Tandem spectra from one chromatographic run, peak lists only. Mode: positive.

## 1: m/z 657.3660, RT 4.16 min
**+++ >30%** 657.3667

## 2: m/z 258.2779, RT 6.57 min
**+++ >30%** 258.2778
**++ 5-30%** 214.2495

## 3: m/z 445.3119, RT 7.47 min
**+++ >30%** 445.3113
**+ <5%** 353.1625

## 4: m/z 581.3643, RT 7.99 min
**+++ >30%** 581.3640
**+ <5%** 254.2454

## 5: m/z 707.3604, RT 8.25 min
**+++ >30%** 707.3634
**++ 5-30%** 605.4094, 607.4240

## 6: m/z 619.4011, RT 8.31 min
**+++ >30%** 619.4019
**+ <5%** 419.2238

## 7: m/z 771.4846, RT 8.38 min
**+++ >30%** 771.4842

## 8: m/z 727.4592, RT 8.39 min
**+++ >30%** 727.4588
**+ <5%** 641.3568

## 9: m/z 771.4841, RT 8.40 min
**+++ >30%** 771.4858
**+ <5%** 133.0854

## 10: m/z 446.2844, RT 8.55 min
**+++ >30%** 446.2834
**++ 5-30%** 166.0923, 177.1133, 289.1614, 333.1868, 377.2159, 419.2367, 421.7641, 443.3344, 443.7812, 444.3375
**+ <5%** 444.2744

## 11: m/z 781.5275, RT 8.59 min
**+++ >30%** 781.5267

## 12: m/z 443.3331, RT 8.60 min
**+++ >30%** 443.3324
**+ <5%** 133.0884

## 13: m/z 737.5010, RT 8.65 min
**+++ >30%** 737.5001

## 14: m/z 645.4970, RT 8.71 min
**+++ >30%** 133.0856, 177.1125, 265.1655, 301.2743
**++ 5-30%** 169.1913, 178.1158, 221.1396, 257.2436, 459.2750, 627.4644, 628.4567

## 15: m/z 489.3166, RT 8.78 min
**+++ >30%** 487.3582, 489.3183
**+ <5%** 429.3195

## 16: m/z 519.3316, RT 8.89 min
**+++ >30%** 517.3693, 519.3298
**++ 5-30%** 133.0863
**+ <5%** 144.0748, 160.9725, 162.9900, 166.0899, 177.1093, 199.0892, 210.1143, 221.1350, 289.1591, 333.1849, 359.2070, 377.2119, 378.2199, 463.2526, 516.8307

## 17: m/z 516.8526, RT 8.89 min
**+++ >30%** 133.0860, 144.0778, 166.0873, 177.1107, 188.1007, 221.1369, 333.1865, 334.1930, 375.2081, 377.2127, 413.2894, 481.2612
**++ 5-30%** 102.0689, 124.0797, 155.1033, 251.0808, 419.2164, 421.2346

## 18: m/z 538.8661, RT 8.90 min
**+++ >30%** 133.0853, 144.0757, 177.1103, 283.2609, 333.1913, 340.3174

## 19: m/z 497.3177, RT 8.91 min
**+++ >30%** 497.3165
**++ 5-30%** 177.1115, 333.1868
**+ <5%** 133.0858, 144.0769, 166.0914, 188.0990, 221.1373, 289.1605, 290.1621, 375.1953, 377.2110, 421.2353, 427.2092, 481.2554, 494.3134, 494.8151, 495.3116

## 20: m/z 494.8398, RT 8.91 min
**+++ >30%** 133.0843, 144.0752, 177.1108, 289.1564, 333.1870, 377.2131, 378.2196
**++ 5-30%** 166.0895, 178.1135, 221.1387, 331.1710, 375.2042, 385.2534, 399.2718, 419.2210, 427.2073, 472.2928, 481.2670

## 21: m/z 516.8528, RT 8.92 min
**+++ >30%** 133.0844, 144.0781, 166.0894, 177.1121, 188.1048, 221.1373, 289.1594, 375.2068, 376.1945, 413.2938

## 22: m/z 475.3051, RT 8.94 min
**+++ >30%** 473.3455, 475.3051
**++ 5-30%** 133.0860, 177.1090, 333.1874, 472.7989
**+ <5%** 144.0758, 166.0880, 221.1327, 233.0709, 282.2747, 371.2508, 377.2127, 413.2845, 419.2221, 421.2411, 437.2349, 472.2905

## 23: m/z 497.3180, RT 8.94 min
**+++ >30%** 497.3168
**++ 5-30%** 133.0850, 144.0764, 166.0877, 221.1363, 481.2607
**+ <5%** 177.1137, 188.1010, 289.1599, 323.2491, 333.1857, 427.2075, 495.3054

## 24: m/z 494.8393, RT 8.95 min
**+++ >30%** 133.0872, 144.0743, 177.1107, 188.0993, 289.1574, 333.1864, 377.2120, 427.2004, 472.2959, 481.2597

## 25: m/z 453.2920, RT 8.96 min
**+++ >30%** 453.2923
**++ 5-30%** 333.1834, 450.2849, 450.7870
**+ <5%** 133.0867, 144.0705, 177.1092, 233.0699, 251.0755, 289.1658, 377.2123, 429.2764, 437.2310

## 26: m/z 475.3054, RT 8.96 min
**+++ >30%** 473.3427, 475.3051
**++ 5-30%** 133.0857, 166.0919, 289.1616, 333.1929, 472.7915
**+ <5%** 144.0746, 377.2208, 378.2038, 399.2640, 472.2933

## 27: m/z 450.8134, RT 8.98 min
**+++ >30%** 133.0851, 134.0913, 166.0901, 177.1109, 233.0654, 277.0960, 282.2739, 289.1629, 333.1873, 369.2947, 370.2990, 375.1982, 377.2223, 428.2698, 437.2394

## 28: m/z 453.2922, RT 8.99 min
**+++ >30%** 453.2917
**++ 5-30%** 133.0865, 144.0781, 177.1130, 437.2364, 450.7915
**+ <5%** 333.1912, 377.2086

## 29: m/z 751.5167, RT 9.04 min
**+++ >30%** 751.5156

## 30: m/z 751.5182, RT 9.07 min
**+++ >30%** 751.5168

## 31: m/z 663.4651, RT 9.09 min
**+++ >30%** 663.4656

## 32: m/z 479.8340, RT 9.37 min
**+++ >30%** 133.0854, 144.0745, 166.0851, 177.1125, 283.1721, 333.1895, 377.2152, 413.2796
**++ 5-30%** 289.1662, 437.2393, 457.3156

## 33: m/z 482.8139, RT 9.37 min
**+++ >30%** 482.8113
**++ 5-30%** 133.0841, 134.0946, 144.0741, 166.0877, 177.1095, 283.1726, 377.2144, 479.8127, 481.2587

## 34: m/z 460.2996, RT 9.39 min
**+++ >30%** 460.3011
**++ 5-30%** 133.0849, 144.0773, 177.1079, 333.1863, 377.2166, 457.3091, 457.7923

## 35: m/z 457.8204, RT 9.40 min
**+++ >30%** 133.0873, 144.0774, 188.0999, 289.1604, 333.1841, 419.2157, 437.2334

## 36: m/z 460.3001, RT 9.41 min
**+++ >30%** 460.2997
**++ 5-30%** 133.0851, 144.0768, 333.1803, 377.2168, 457.3003, 457.3520

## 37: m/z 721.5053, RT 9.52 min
**+++ >30%** 721.5061
**+ <5%** 720.4218

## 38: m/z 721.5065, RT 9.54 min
**+++ >30%** 721.5056
**+ <5%** 720.1079

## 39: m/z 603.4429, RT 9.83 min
**+++ >30%** 603.4422

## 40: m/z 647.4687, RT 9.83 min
**+++ >30%** 647.4689

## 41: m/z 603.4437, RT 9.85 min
**+++ >30%** 603.4395
**+ <5%** 603.3683

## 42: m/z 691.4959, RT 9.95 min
**+++ >30%** 691.4936
**+ <5%** 133.0902

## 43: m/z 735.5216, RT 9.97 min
**+++ >30%** 735.5209

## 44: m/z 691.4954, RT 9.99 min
**+++ >30%** 691.4960
**+ <5%** 133.0833

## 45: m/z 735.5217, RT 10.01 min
**+++ >30%** 735.5231

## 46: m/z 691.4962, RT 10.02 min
**+++ >30%** 691.4967
**+ <5%** 133.0841

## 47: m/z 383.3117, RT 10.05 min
**+++ >30%** 368.3851, 383.3113
**++ 5-30%** 109.1012, 338.3790, 350.3763

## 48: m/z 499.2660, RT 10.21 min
**+++ >30%** 499.2645
**++ 5-30%** 142.9393
**+ <5%** 419.3082, 420.3112, 496.8286

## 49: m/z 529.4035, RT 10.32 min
**+++ >30%** 529.4040
**++ 5-30%** 215.9245

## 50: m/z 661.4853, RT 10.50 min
**+++ >30%** 661.4860

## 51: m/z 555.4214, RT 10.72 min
**+++ >30%** 555.4223

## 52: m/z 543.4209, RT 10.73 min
**+++ >30%** 543.4205

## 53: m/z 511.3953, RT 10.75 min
**+++ >30%** 511.3946
**+ <5%** 510.4138

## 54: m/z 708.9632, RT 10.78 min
**+++ >30%** 708.9623
**++ 5-30%** 133.0864, 144.0772, 177.1115, 232.1317
**+ <5%** 188.1016, 333.1932, 377.2049

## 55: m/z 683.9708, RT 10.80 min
**+++ >30%** 133.0867, 166.0871, 177.1119, 188.1034, 210.1123, 221.1438
**++ 5-30%** 144.0780, 314.2411, 427.3042, 513.3716

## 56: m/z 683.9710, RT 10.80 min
**+++ >30%** 133.0846, 144.0766, 166.0900, 177.1122, 188.1005, 221.1363
**++ 5-30%** 175.0992, 178.1142, 289.1697, 375.2041, 377.2158, 419.2151, 465.2692, 471.3270, 657.3563

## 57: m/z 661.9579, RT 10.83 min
**+++ >30%** 133.0858, 144.0780, 166.0887, 177.1118, 188.1026, 210.1165, 221.1355, 333.1835, 377.2180
**++ 5-30%** 146.0937, 243.1160, 289.1588, 309.2679, 331.1652, 657.3676

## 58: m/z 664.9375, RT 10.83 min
**+++ >30%** 664.9343
**++ 5-30%** 133.0849, 177.1130
**+ <5%** 144.0778, 166.0892, 188.0987, 221.1405, 333.1906, 377.2104, 419.2194, 421.2473, 463.2463

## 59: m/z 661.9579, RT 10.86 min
**+++ >30%** 102.0680, 133.0863, 144.0740, 166.0874, 177.1108, 188.1014, 421.2381, 659.4680
**++ 5-30%** 254.1360, 265.1640, 377.2116, 501.3384

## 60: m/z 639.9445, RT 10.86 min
**+++ >30%** 133.0842, 144.0758, 166.0887, 177.1102, 188.1034, 210.1149, 333.1891, 377.2147
**++ 5-30%** 221.1376, 289.1639, 341.3367, 421.2403, 443.3002

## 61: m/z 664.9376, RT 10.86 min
**+++ >30%** 664.9379
**++ 5-30%** 133.0869, 144.0757, 166.0885, 188.1009, 377.2243, 613.3303

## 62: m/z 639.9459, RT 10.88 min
**+++ >30%** 133.0864, 144.0763, 166.0909, 177.1115, 377.2113
**++ 5-30%** 102.0695, 117.0901, 146.0929, 188.1027, 221.1367, 232.1234, 333.1896, 341.3327, 375.1982, 378.2094, 421.2429, 463.2467, 465.2529

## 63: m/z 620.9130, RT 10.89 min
**+++ >30%** 620.9108
**++ 5-30%** 133.0856, 144.0774, 166.0898, 177.1106, 377.2142
**+ <5%** 210.1163, 333.1866, 375.1987, 421.2353

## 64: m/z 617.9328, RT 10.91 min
**+++ >30%** 133.0868, 144.0768, 166.0892, 177.1134, 188.1003, 210.1141, 221.1361, 289.1636, 333.1870, 377.2145, 419.2185, 615.4474
**++ 5-30%** 287.1458, 331.1686, 421.2375, 465.2558, 525.2881, 613.3438

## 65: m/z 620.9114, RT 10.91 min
**+++ >30%** 620.9086
**++ 5-30%** 133.0869, 144.0778, 177.1113, 421.2405
**+ <5%** 166.0885, 221.1364, 333.1862, 377.2154, 378.2265, 569.3130

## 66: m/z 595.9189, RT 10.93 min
**+++ >30%** 133.0857, 144.0758, 166.0901, 177.1121, 333.1852, 377.2123
**++ 5-30%** 175.0938, 188.1034, 210.1102, 221.1384, 309.1871, 419.2244, 421.2418, 515.3474, 569.3061

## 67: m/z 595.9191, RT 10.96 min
**+++ >30%** 133.0869, 144.0753, 166.0882, 177.1100, 333.1865, 377.2123

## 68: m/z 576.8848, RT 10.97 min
**+++ >30%** 576.8848
**++ 5-30%** 133.0871, 144.0765, 166.0874, 177.1102, 377.2133, 569.3242

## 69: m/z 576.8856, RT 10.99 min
**+++ >30%** 576.8834
**++ 5-30%** 144.0772, 177.1142, 333.1857

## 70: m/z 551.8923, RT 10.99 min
**+++ >30%** 133.0862, 144.0761, 177.1110, 421.2359
**++ 5-30%** 221.1373

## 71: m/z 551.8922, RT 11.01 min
**+++ >30%** 102.0652, 133.0865, 144.0763, 166.0883, 177.1116, 188.1022, 331.1732, 333.1894, 427.3004
**++ 5-30%** 377.2135, 525.2902

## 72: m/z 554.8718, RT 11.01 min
**+++ >30%** 554.8723
**++ 5-30%** 133.0868, 144.0755, 333.1840

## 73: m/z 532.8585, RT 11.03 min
**+++ >30%** 532.8600
**++ 5-30%** 133.0835, 144.0777, 166.0901, 188.0988, 333.1875

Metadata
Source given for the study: Homo sapiens
Instrument: maXis
Preparation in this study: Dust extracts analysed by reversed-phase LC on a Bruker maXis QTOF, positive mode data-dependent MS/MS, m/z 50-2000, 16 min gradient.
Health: no asthma
Material: child mattress dust
Study: Mattress Dust
Keywords: asthma
MassIVE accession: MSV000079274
